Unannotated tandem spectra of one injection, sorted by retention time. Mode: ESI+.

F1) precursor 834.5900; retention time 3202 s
184.035 10000, 267.987 236, 341.010 201, 355.088 438, 371.089 390, 429.137 387, 445.148 533, 479.377 206, 506.294 313, 550.394 209, 560.334 340, 577.362 246, 578.327 218, 649.670 545, 650.567 390, 651.587 217, 773.625 876, 774.608 3374, 775.596 1382, 816.570 533.

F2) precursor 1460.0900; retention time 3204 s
667.504 1959, 692.741 4233, 706.763 1792, 718.633 10000, 725.834 6934, 726.610 6870, 734.601 5054, 742.701 6504, 756.635 5103, 757.441 1592, 768.643 4141, 851.745 2113, 858.698 3098, 859.896 1333, 909.340 1298, 993.854 1918, 1201.757 441, 1360.535 1740.

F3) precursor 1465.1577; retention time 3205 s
713.717 233, 731.669 5889, 734.619 7612, 735.582 281, 745.770 431, 748.668 964, 917.708 10000, 918.672 215.

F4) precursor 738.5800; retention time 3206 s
118.049 559, 124.999 375, 184.072 10000, 185.076 4521, 186.076 4810, 187.080 1221.

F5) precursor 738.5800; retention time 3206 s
183.995 10000, 185.018 4937, 186.004 5483, 187.010 1527, 188.100 325, 339.298 205, 456.410 424, 474.471 405, 679.551 3538, 695.618 316, 720.638 205.

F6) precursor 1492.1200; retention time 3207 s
573.520 583, 574.544 796, 575.539 319, 697.501 718, 698.577 1198, 699.539 557, 734.658 5508, 748.654 1260, 749.689 619, 750.714 349, 756.650 3530, 757.652 6587, 758.631 10000, 759.345 364, 772.705 891, 917.690 325, 941.680 385, 1433.163 502.

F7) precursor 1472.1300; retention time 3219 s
124.999 441, 184.072 10000, 185.076 2085, 186.076 1076.

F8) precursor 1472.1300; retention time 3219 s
734.656 2732, 735.686 7153, 736.681 10000, 737.664 7153, 738.659 2496, 748.735 309, 749.674 928, 750.694 1337, 751.688 1088, 752.665 401, 918.756 262, 919.787 534, 920.740 659, 921.818 233, 1413.307 795.

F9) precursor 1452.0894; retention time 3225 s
716.675 482, 717.633 687, 718.633 10000, 732.778 704, 734.624 5635, 735.660 500, 736.745 211, 748.649 1155, 901.700 483, 917.713 717, 1393.216 346.

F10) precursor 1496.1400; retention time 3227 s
734.640 6118, 735.667 9155, 736.643 4363, 748.680 993, 749.652 1282, 750.676 699, 760.663 5908, 761.662 10000, 762.625 6016, 763.328 221, 774.676 693, 775.686 1753, 776.670 1005, 917.696 258, 918.759 571, 919.746 347, 943.742 279, 944.753 610, 945.754 463, 1128.245 255, 1129.248 651, 1437.265 994.

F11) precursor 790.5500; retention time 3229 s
183.986 905, 605.600 10000, 649.544 1581, 731.523 2015, 747.552 828.

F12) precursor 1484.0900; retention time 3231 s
347.149 480, 566.681 804, 718.724 377, 734.647 5610, 735.673 2971, 736.661 2087, 738.106 1032, 748.733 5278, 749.598 5391, 750.714 10000, 756.915 483, 757.625 304, 764.646 1288, 766.745 294, 794.666 488, 917.839 402, 933.794 750, 989.935 424, 1117.472 514, 1126.063 464, 1145.126 323, 1425.280 707.

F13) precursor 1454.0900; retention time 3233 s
718.732 1600, 719.715 3445, 720.649 10000, 732.719 234, 734.659 9497, 735.675 2222, 736.654 1589, 748.642 815, 749.654 398, 750.702 490, 805.766 245, 903.810 668, 917.763 540, 918.760 287, 919.845 217, 1395.354 925.

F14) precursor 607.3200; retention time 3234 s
223.050 740, 224.054 801, 241.060 402, 242.065 392, 279.112 3198, 280.116 4480, 281.118 2106, 297.123 528, 298.126 735, 299.129 473, 335.175 333, 336.178 551, 337.181 361, 343.084 371, 344.087 497, 345.089 399, 362.098 346, 363.100 246, 494.192 398, 495.193 784, 551.255 567, 607.318 10000.

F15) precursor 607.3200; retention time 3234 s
222.980 1885, 224.003 1492, 240.996 2705, 242.008 1957, 271.159 1382, 272.144 2349, 273.182 1615, 279.077 7421, 280.085 8222, 281.086 2724, 297.089 2886, 298.092 3380, 299.163 1420, 335.157 3556, 336.155 5990, 337.163 4354, 354.196 1851, 493.293 1831, 494.217 6537, 495.215 4917, 550.309 7401, 551.281 10000.

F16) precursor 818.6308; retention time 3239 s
184.035 795, 633.647 1226, 677.639 6831, 678.496 289, 758.724 215, 759.690 232, 760.686 10000, 761.699 221.

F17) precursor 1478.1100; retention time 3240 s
718.112 350, 718.715 1693, 732.722 501, 734.666 6860, 735.720 654, 736.729 420, 742.713 297, 743.775 945, 744.667 10000, 745.851 452, 748.697 1685, 758.801 1543, 760.689 1372, 761.823 361, 774.848 330, 917.843 1127, 928.031 307, 943.896 271, 1419.119 1410.

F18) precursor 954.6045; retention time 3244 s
370.248 4506, 511.530 4067, 614.531 3356, 630.792 5123, 688.056 5531, 710.660 4037, 731.024 7182, 732.707 3550, 734.731 8155, 756.562 4479, 760.684 9142, 770.333 5071, 813.562 4459, 823.107 4187, 860.655 3826, 876.824 4346, 878.698 4612, 879.805 3533, 896.710 10000, 898.839 5463, 936.608 8945, 937.222 4646.

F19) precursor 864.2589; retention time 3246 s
267.076 535, 281.034 1414, 341.026 591, 355.095 10000, 371.133 1627, 429.065 2515, 445.142 2281, 503.148 3245, 519.215 662, 577.048 1427, 593.095 372, 782.653 1225, 799.231 311, 813.218 257, 814.550 1202, 815.286 8027, 827.806 201, 829.268 2393.

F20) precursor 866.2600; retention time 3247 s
281.026 1035, 282.136 713, 341.069 839, 355.065 5757, 356.121 2732, 357.128 4094, 371.027 1030, 372.159 713, 373.223 765, 429.214 1268, 431.119 1129, 445.229 773, 446.188 975, 447.152 1158, 503.136 1509, 504.202 789, 505.229 1758, 520.118 889, 579.178 1086, 816.350 1976, 817.234 10000, 831.367 3379.

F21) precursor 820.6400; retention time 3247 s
184.005 10000, 184.926 555, 478.427 577, 564.323 546, 634.874 268, 635.701 761, 637.655 264, 651.635 2920, 677.663 506, 678.690 562, 679.632 9014, 749.712 1039, 760.767 525, 761.630 2313, 762.669 8760, 763.702 347, 764.607 444, 775.726 265, 782.594 424, 801.875 319, 802.779 914, 803.667 430.

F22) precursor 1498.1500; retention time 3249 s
734.597 1897, 735.620 7188, 736.619 8701, 737.601 5479, 738.656 2487, 748.612 580, 749.657 667, 750.634 1433, 751.627 768, 760.820 2576, 761.668 6616, 762.638 10000, 763.683 6943, 764.652 2261, 775.670 983, 776.649 1659, 777.744 1332, 920.675 600, 945.773 439, 946.779 551, 1130.371 420, 1439.190 1427.

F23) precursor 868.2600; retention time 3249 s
283.100 865, 343.025 745, 355.099 1951, 356.084 2002, 357.092 3679, 358.133 1627, 359.060 1243, 373.179 763, 431.216 957, 432.234 603, 447.156 695, 448.181 928, 504.332 685, 505.195 910, 506.189 720, 507.157 588, 520.897 604, 683.693 1560, 782.768 1248, 783.833 775, 819.176 10000, 833.251 3250.

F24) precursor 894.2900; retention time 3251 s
266.886 1104, 281.130 1270, 283.085 732, 343.197 1465, 355.081 7349, 356.071 4236, 357.181 3914, 371.151 1644, 372.182 950, 431.258 1783, 445.212 1360, 446.145 927, 447.194 1730, 503.201 1154, 504.271 856, 505.238 1692, 521.285 768, 579.212 1099, 816.159 1076, 817.282 10000, 831.425 3638, 876.201 601.

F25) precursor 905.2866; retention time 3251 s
355.180 2151, 441.400 2067, 504.571 1555, 613.822 1692, 635.466 3416, 719.628 1685, 724.736 2546, 758.691 3726, 773.717 2128, 776.506 1877, 782.747 1663, 784.768 2192, 790.797 1624, 802.744 1670, 806.888 1804, 845.051 2717, 846.784 1722, 859.922 2600, 860.792 6099, 870.148 2201, 886.881 8379, 887.831 10000.

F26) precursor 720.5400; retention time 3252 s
184.042 3743, 551.585 2642, 577.578 913, 578.631 1467, 579.595 10000, 596.622 302.

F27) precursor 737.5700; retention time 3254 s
124.999 289, 184.072 10000, 185.076 3508, 186.077 2717, 187.080 345.

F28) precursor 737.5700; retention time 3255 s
184.035 10000, 185.042 4077, 186.027 3416, 187.011 485.

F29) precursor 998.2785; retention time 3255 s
266.971 1034, 281.120 3787, 297.100 440, 325.024 498, 341.055 2089, 355.161 4409, 370.209 452, 371.159 3760, 415.145 630, 429.199 6509, 445.243 1707, 503.130 6846, 519.217 850, 593.220 444, 725.265 462, 737.994 446, 782.522 419, 869.181 562, 947.056 494, 962.659 5093, 963.289 10000, 980.600 1273.

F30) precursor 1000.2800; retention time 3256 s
267.021 626, 281.136 1346, 282.173 517, 341.077 564, 342.042 829, 355.118 2052, 356.047 804, 357.111 1376, 371.148 896, 373.154 494, 429.103 1985, 430.077 1080, 431.062 1608, 447.046 507, 503.097 1528, 504.221 741, 505.197 1597, 760.634 538, 949.402 540, 964.043 1498, 965.256 10000, 981.964 873.

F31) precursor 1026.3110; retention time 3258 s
223.135 254, 250.848 274, 267.055 1168, 280.965 1841, 281.946 208, 297.067 269, 324.960 368, 340.974 2751, 355.005 3884, 371.072 2382, 415.044 440, 429.166 10000, 445.179 1947, 503.165 7222, 519.133 1093, 519.796 207, 577.109 362, 651.017 327, 741.240 302, 962.252 397, 963.249 3176, 968.749 261.

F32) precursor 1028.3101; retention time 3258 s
267.070 1871, 281.173 6406, 282.194 2443, 283.078 1820, 341.082 2844, 342.066 2939, 343.029 2969, 355.081 5356, 356.070 4353, 357.144 4058, 371.058 2063, 373.222 2373, 429.136 10000, 430.259 5923, 431.128 7798, 445.183 2524, 446.126 1503, 447.226 2964, 503.195 2656, 504.199 4246, 505.202 5898, 965.420 8076.

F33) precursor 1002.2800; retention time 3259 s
270.191 529, 281.038 1608, 283.091 1045, 284.065 602, 355.109 1173, 357.185 734, 358.157 878, 373.193 909, 430.163 841, 431.148 1035, 433.224 732, 446.354 1332, 447.213 1509, 505.229 1142, 506.178 1219, 507.149 1610, 523.203 672, 728.786 536, 951.296 944, 965.975 696, 967.267 10000, 984.253 553.

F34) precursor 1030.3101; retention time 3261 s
268.085 2319, 281.121 3503, 283.077 4104, 341.151 2444, 355.182 4639, 356.130 2742, 357.139 6650, 358.080 3748, 371.160 3010, 373.068 5654, 429.158 6147, 430.136 3174, 431.245 6206, 433.027 2203, 447.230 4263, 503.237 2527, 504.253 1677, 505.264 4070, 506.133 2573, 507.319 2817, 966.547 3096, 967.396 10000.

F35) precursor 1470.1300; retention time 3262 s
734.646 6177, 735.620 10000, 736.618 5894, 748.636 859, 749.644 1489, 750.640 853, 917.807 251, 918.758 674, 919.671 509, 1411.389 315.

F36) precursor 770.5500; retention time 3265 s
184.046 1093, 627.644 917, 628.718 1570, 629.612 10000, 630.317 410.

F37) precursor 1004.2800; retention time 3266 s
969.379 10000.

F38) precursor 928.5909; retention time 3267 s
306.217 2020, 320.225 1246, 346.167 1722, 370.095 1969, 515.790 1492, 563.611 1429, 630.850 2595, 646.514 1866, 683.834 1415, 684.730 3794, 723.501 2773, 734.884 1744, 745.604 1223, 756.831 1383, 766.668 1791, 782.672 10000, 787.963 1866, 850.701 2959, 866.847 1246, 868.668 1317, 910.836 8975, 916.883 1572.

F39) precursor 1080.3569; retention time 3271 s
369.072 3056, 411.195 3559, 444.349 3135, 455.166 4338, 472.274 6222, 473.425 6567, 578.739 3277, 626.965 2603, 697.784 4274, 778.974 2808, 782.639 6684, 975.754 2920, 1006.936 4371, 1018.501 3366, 1019.938 7748, 1022.988 3251, 1035.941 6299, 1044.121 3831, 1050.629 2563, 1062.152 8137, 1062.783 10000, 1063.891 6473.

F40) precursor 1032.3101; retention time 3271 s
283.090 3816, 284.031 3369, 285.115 3186, 342.792 3904, 356.933 4182, 373.158 3804, 429.142 4988, 430.419 6196, 431.235 6836, 432.120 7769, 433.277 9106, 434.119 3228, 435.202 3950, 448.156 3975, 505.203 3911, 506.398 5039, 672.270 4348, 746.320 3782, 960.645 3782, 969.148 7939, 1014.117 10000, 1014.862 4434.

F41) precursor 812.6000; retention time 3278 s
184.006 10000, 185.032 1929, 186.015 370, 627.658 262.

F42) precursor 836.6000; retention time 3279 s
183.993 10000, 184.987 966, 267.028 364, 281.020 257, 341.015 612, 342.953 327, 354.994 965, 356.044 376, 357.024 666, 371.047 1180, 372.065 695, 373.066 1013, 429.061 655, 430.115 627, 431.087 1047, 445.105 958, 446.126 695, 447.111 1637, 449.114 234, 651.567 8154, 776.614 1472, 777.719 566.

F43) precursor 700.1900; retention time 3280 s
207.019 665, 237.030 10000, 237.794 268, 311.042 1604, 337.255 622, 355.073 673, 364.283 2251, 385.074 576, 387.054 204, 429.120 498, 575.548 396, 682.580 553.

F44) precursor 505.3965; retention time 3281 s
195.094 1309, 221.129 1284, 255.233 1066, 266.312 3255, 281.121 6739, 282.097 5784, 283.091 9822, 301.173 1398, 341.179 1716, 343.106 2183, 389.441 1307, 417.212 4898, 445.542 6091, 446.384 4273, 447.535 4692, 459.535 1888, 460.400 10000, 463.385 1271, 469.477 1193, 486.804 1799, 488.561 3395, 497.259 1123.

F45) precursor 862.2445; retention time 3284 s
184.021 10000, 207.954 1455, 281.076 1043, 324.984 1228, 341.053 2566, 355.163 5811, 371.084 9795, 429.098 5566, 445.117 8086, 478.333 1037, 479.515 1359, 519.199 1628, 605.315 1771, 606.481 2252, 655.555 1935, 677.451 6465, 760.740 2251, 775.711 1710, 801.747 1759, 802.728 1990, 844.024 2690, 844.810 2284.

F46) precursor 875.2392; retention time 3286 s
107.104 276, 132.985 327, 149.187 263, 155.800 292, 184.072 10000, 185.076 1009, 197.956 266, 201.808 266, 205.019 336, 222.049 425, 223.072 271, 228.026 233, 292.129 2842, 429.132 259, 476.918 246, 629.629 282, 808.014 279.

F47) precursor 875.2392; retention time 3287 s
184.065 2891, 222.085 1968, 292.207 10000, 293.196 936, 478.395 1450, 479.457 1019, 504.544 1272, 505.510 842, 506.559 1068, 618.541 1198, 689.886 1689, 691.123 2379, 692.704 859, 756.693 2727, 757.883 1102, 787.611 1028, 811.983 1305, 814.660 4045, 815.635 5918, 816.606 2505, 856.896 3650, 857.920 4448.

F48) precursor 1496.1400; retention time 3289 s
734.617 5581, 735.633 9424, 736.619 4414, 748.728 759, 749.650 1361, 750.648 869, 760.673 5376, 761.655 10000, 762.637 5728, 774.655 909, 775.666 1461, 776.690 848, 918.723 551, 919.776 358, 943.745 270, 944.754 622, 945.718 398, 1436.216 225, 1437.236 1136.

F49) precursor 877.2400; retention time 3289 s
300.008 4824, 478.463 10000, 479.400 3694, 504.446 8135, 505.358 3884, 534.359 1796, 560.351 6382, 561.394 2817, 577.722 1185, 594.341 1050, 618.331 1110, 757.658 1326, 760.758 1084, 816.539 4209, 817.675 4822, 818.635 1104, 819.577 1294, 831.894 1506, 832.713 1608, 834.470 2488, 858.780 5176, 859.798 3044.

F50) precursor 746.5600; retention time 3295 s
184.004 1718, 577.578 695, 603.667 882, 604.657 1304, 605.591 10000, 606.285 408, 703.551 757.

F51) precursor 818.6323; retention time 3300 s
184.067 1077, 355.150 285, 633.635 2522, 677.573 2734, 758.748 301, 759.755 468, 760.714 10000, 761.559 215, 775.667 640, 800.783 682, 801.929 217.

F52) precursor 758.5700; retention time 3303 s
183.991 6035, 573.529 253, 574.535 1260, 575.511 627, 697.743 1074, 698.536 10000, 699.508 5376, 740.635 201.

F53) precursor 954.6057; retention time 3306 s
246.168 1518, 370.192 3518, 371.125 3147, 372.079 2625, 568.374 2352, 630.608 1341, 674.640 2362, 681.473 2785, 749.693 2146, 792.684 1867, 808.644 2232, 828.302 1851, 834.757 1892, 839.605 1894, 849.872 1602, 874.020 1643, 885.860 2153, 892.547 2235, 910.714 1621, 912.676 2237, 919.018 3423, 936.853 10000.

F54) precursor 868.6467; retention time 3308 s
504.410 284, 564.337 347, 584.381 429, 661.831 219, 681.669 250, 683.693 7305, 685.114 627, 685.783 265, 749.748 240, 756.628 488, 757.710 432, 767.681 208, 770.755 220, 780.238 331, 782.456 371, 783.657 10000, 786.776 208, 808.553 931, 809.651 1830, 810.770 3333, 850.189 359, 850.937 1115.

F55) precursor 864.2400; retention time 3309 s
184.074 1313, 281.133 327, 283.306 994, 355.149 894, 357.070 331, 371.168 471, 429.182 429, 445.072 356, 447.120 404, 656.904 288, 678.684 356, 679.720 853, 776.694 333, 777.749 352, 782.644 10000, 804.682 714, 805.680 1646, 815.326 638, 829.412 476, 845.916 651, 846.808 372, 847.750 287.

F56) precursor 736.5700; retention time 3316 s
124.999 283, 184.072 10000, 185.076 2385, 186.077 1031.

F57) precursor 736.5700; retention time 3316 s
183.999 10000, 185.012 2764, 185.996 1168.

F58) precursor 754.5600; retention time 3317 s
95.085 424, 107.085 289, 119.084 315, 121.101 325, 146.981 9653, 184.073 966, 266.282 832, 267.285 864, 364.259 1091, 365.262 1283, 366.264 756, 389.302 3914, 390.306 7578, 391.310 5781, 478.328 693, 549.484 4202, 570.519 434, 571.466 10000, 694.519 323, 695.446 3853, 695.547 1027, 736.556 402.

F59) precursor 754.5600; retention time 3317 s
266.226 301, 267.288 267, 364.253 7510, 365.244 10000, 366.233 4756, 389.306 2343, 390.299 4849, 391.282 3538, 392.217 205, 571.449 636, 613.593 1957, 694.580 931, 695.512 4526, 735.715 723, 736.620 3503.

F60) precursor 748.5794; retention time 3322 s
184.048 10000, 364.279 4866, 385.306 2023, 605.644 219, 607.618 753, 650.591 374, 704.598 244, 705.577 2412, 730.583 1015.

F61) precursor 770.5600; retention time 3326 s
184.062 1054, 627.649 788, 628.737 1444, 629.628 10000, 630.370 574, 711.586 871.

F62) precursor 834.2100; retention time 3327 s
184.012 1309, 267.040 232, 341.022 234, 355.064 670, 371.062 852, 429.100 564, 445.102 466, 649.575 498, 650.580 1461, 651.569 436, 773.631 917, 774.565 10000, 775.553 2878, 776.540 245.

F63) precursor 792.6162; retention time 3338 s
91.054 301, 93.069 301, 95.085 488, 97.101 221, 105.069 311, 109.101 394, 117.069 257, 119.085 332, 120.965 847, 123.116 214, 124.999 322, 131.085 314, 133.100 239, 146.981 242, 164.007 1210, 184.072 10000, 185.076 210, 341.302 395, 629.545 604, 650.515 608, 651.528 4268, 733.508 216.

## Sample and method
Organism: Mus musculus
Mass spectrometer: LTQ Orbitrap Velos
Method: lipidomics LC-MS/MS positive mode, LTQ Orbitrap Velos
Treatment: mock infection (PBS)
Time: 2 days
Material: lung
Study: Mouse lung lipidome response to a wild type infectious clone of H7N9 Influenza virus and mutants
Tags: omics, lipidomics, H7N9
Accession: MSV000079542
